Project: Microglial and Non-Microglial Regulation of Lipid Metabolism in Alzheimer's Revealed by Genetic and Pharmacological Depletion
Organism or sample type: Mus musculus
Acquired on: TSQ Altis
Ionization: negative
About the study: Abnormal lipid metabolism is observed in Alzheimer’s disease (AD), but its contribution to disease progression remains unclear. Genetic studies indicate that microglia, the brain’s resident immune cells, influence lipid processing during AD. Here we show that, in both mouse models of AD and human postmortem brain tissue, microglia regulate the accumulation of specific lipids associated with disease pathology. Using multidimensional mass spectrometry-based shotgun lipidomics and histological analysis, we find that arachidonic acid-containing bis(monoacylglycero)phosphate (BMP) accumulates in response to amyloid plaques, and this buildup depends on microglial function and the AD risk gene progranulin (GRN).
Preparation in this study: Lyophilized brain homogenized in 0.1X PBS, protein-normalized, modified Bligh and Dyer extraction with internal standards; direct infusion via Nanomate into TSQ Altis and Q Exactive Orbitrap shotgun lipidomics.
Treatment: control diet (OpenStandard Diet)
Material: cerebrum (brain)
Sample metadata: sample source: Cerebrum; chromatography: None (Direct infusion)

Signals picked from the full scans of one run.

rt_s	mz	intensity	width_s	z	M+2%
3	673.5	2.2e4	5	-	-
3	744.2	2.1e4	7	-	-
3	819.9	1.5e4	6	-	-
3	601.7	1.1e4	4	-	-
4	540.9	2.5e4	4	-	-
4	703.5	1.8e4	14	-	-
4	668.1	1.3e4	10	-	-
4	616.4	1.1e4	9	-	-
5	771.4	2.2e4	7	-	-
5	829.3	2.0e4	7	-	-
5	967.8	1.8e4	7	-	-
5	653.7	1.1e4	8	-	-
6	648.0	2.5e4	6	-	-
6	793.5	2.3e4	6	-	-
6	909.1	2.3e4	8	-	-
6	774.0	2.1e4	10	-	-
6	732.1	2.1e4	7	-	-
6	689.2	2.0e4	12	-	-
6	644.0	1.7e4	6	-	-
7	847.3	3.2e4	15	-	-
7	898.2	2.7e4	6	-	-
7	879.1	2.6e4	8	-	-
7	824.4	2.2e4	9	-	-
7	765.7	1.9e4	10	-	-
7	874.4	1.8e4	5	-	-
7	557.4	1.6e4	9	-	-
7	982.7	1.5e4	3	-	-
7	895.8	1.3e4	12	-	-
7	629.7	1.3e4	4	-	-
7	520.0	1.2e4	9	-	-
8	952.8	2.7e4	7	-	-
8	615.2	1.7e4	5	-	-
8	960.9	1.6e4	8	1	-
8	638.9	1.3e4	6	-	-
8	758.0	1.3e4	9	-	-
8	576.1	1.2e4	9	-	-
8	564.7	8.3e3	6	-	-
9	701.2	2.9e4	11	-	-
9	934.8	2.4e4	4	-	-
9	696.2	2.2e4	7	-	-
9	619.2	2.1e4	10	-	-
9	851.7	2.0e4	5	-	-
9	635.0	1.9e4	5	-	-
9	510.0	9.1e3	6	-	-
9	652.5	8.9e3	7	-	-
10	885.2	3.6e4	5	-	-
10	732.5	3.1e4	5	-	-
10	964.1	2.4e4	11	-	-
10	806.5	2.1e4	4	-	-
10	614.0	2.1e4	6	-	-
10	662.0	1.4e4	10	-	-
11	875.1	3.0e4	6	-	-
11	660.3	2.5e4	7	-	-
11	800.1	2.4e4	15	-	-
11	622.0	2.0e4	4	-	-
11	546.0	1.6e4	7	-	-
11	581.0	1.6e4	8	-	-
11	606.8	1.5e4	6	-	-
11	824.1	1.5e4	5	-	-
11	740.1	1.5e4	8	-	-
11	953.6	1.4e4	5	-	-
11	654.2	1.4e4	10	-	-
11	502.2	1.3e4	3	-	-
12	917.2	3.6e4	4	-	-
12	808.2	3.1e4	5	-	-
12	868.8	3.1e4	5	-	-
12	978.3	3.0e4	8	-	-
12	617.0	2.6e4	4	-	-
12	992.7	2.1e4	5	-	-
12	655.7	2.0e4	6	-	-
12	511.0	1.5e4	16	-	-
13	708.6	3.4e4	6	-	-
13	840.8	3.3e4	7	-	-
13	888.2	3.3e4	15	-	-
13	820.3	2.6e4	11	-	-
13	611.2	2.6e4	12	-	-
13	759.2	2.5e4	7	-	-
13	865.9	1.6e4	14	-	-
13	702.3	1.5e4	14	-	-
13	558.5	1.4e4	8	-	-
13	672.1	1.1e4	10	-	-
14	891.3	3.4e4	6	-	-
14	547.2	3.4e4	8	-	-
14	750.2	2.9e4	5	-	-
14	901.2	2.7e4	6	-	-
14	801.0	2.6e4	11	-	-
14	527.8	2.0e4	7	-	-
14	602.1	2.0e4	12	-	-
14	641.1	1.9e4	4	-	-
14	932.9	1.9e4	7	-	-
14	676.2	1.6e4	5	-	-
14	817.8	1.6e4	5	-	-
14	747.0	1.5e4	7	-	-
14	518.0	1.1e4	7	-	-
14	521.6	7.3e3	7	-	-
15	977.1	3.6e4	4	-	-
15	983.2	2.5e4	5	-	-
15	600.9	2.4e4	4	-	-
15	874.3	2.1e4	5	-	-
15	505.2	1.9e4	12	-	-
